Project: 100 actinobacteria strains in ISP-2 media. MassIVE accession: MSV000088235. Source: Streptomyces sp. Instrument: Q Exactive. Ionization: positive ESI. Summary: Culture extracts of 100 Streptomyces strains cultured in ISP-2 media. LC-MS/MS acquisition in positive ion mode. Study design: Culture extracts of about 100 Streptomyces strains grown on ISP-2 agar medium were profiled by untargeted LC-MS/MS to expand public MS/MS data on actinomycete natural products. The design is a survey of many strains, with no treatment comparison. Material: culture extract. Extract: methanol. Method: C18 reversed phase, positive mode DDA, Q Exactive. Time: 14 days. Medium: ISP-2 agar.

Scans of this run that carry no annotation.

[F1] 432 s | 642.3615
strong (>30%): 339.2892
medium (5-30%): 122.0599 140.0704 152.0705 188.0915 220.0368 340.2926 540.3078 541.3117 558.3189
weak (<5%): 106.0650 123.0803 134.0598 170.0811 206.1022 294.0736 559.3237 570.3182 588.3306

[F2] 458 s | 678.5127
strong (>30%): 537.4876
medium (5-30%): 109.1012 133.0859 291.2318 538.4909
weak (<5%): 111.1168 123.1167 125.1325 137.1325 165.0910 177.1122 239.2368 247.2056

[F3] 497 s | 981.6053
strong (>30%): 441.3474 469.3423
medium (5-30%): 136.0756 159.0915 187.0865 203.1389 233.1646 261.1596 282.2789 283.1439 311.1387 442.3503 451.3316 470.3456 515.3471 632.4056
weak (<5%): 120.0807 130.0650 423.3366 614.3943 633.4094

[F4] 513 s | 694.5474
strong (>30%): 231.1702 419.3629 447.3578
medium (5-30%): 132.1018 185.1647 186.1488 199.1805 213.1596 227.1754 448.3613 464.3848 465.3671 552.5063 553.5122 564.4363
weak (<5%): 123.0803 123.1165 232.1738 344.2548 413.2747 420.3654 466.3726 518.4310 546.4265 551.5032 578.4529 649.5275

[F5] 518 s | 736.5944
strong (>30%): 245.1859 447.3578
medium (5-30%): 132.1018 199.1803 200.1642 227.1753 246.1894 419.3629 448.3610 464.3840 465.3678 532.4464 578.4527
weak (<5%): 358.2694 420.3665 427.2899 466.3726 560.4412 581.5142 663.5407

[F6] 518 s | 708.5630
strong (>30%): 245.1858 447.3578
medium (5-30%): 132.1018 199.1803 200.1644 227.1752 246.1892 419.3629 448.3613 464.3844 465.3669
weak (<5%): 334.2736 358.2695 420.3661 427.2909 466.3733 495.2650 532.4467 551.3260 578.4512 663.5435

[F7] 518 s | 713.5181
strong (>30%): 713.5184
medium (5-30%): 600.4346 683.5087
weak (<5%): 164.0086 327.0642 358.8238 441.3429 487.3506 554.4299 555.4301 570.4249 582.4235 601.4382 617.0801 684.5087 705.1320

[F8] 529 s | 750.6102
strong (>30%): 231.1703 475.3893
medium (5-30%): 132.1018 185.1646 186.1487 199.1800 213.1593 227.1755 232.1730 413.2752 447.3936 476.3916 492.4160 493.3982 592.4661
weak (<5%): 118.0860 186.1673 245.1861 299.2327 313.8939 313.9095 344.2538 362.3050 448.3981 494.4020 546.4617 560.4758 574.4548

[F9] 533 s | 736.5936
strong (>30%): 245.1858 475.3891
medium (5-30%): 132.1018 199.1803 200.1646 227.1753 246.1894 447.3940 476.3920 492.4170 493.3976 560.4777
weak (<5%): 123.0804 358.2708 362.3056 427.2918 448.3981 588.4754 606.4844

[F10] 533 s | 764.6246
strong (>30%): 245.1858 475.3891
medium (5-30%): 132.1018 199.1805 200.1647 227.1754 246.1893 447.3943 476.3925 492.4167 493.3992 606.4833
weak (<5%): 200.1838 314.2080 362.3036 427.2916 448.3961 560.4778 588.4728

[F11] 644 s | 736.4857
strong (>30%): 736.4860
medium (5-30%): 167.9796 401.2060 466.2302
weak (<5%): 120.9661 123.0415 124.9375 158.9639 185.9901 226.9512 315.2267 402.2102 415.2222 423.1884 429.2372 444.2484 467.2325 480.2475 494.2613 581.5125 582.5181 594.5119 594.5572 595.5245 693.4442 694.4474
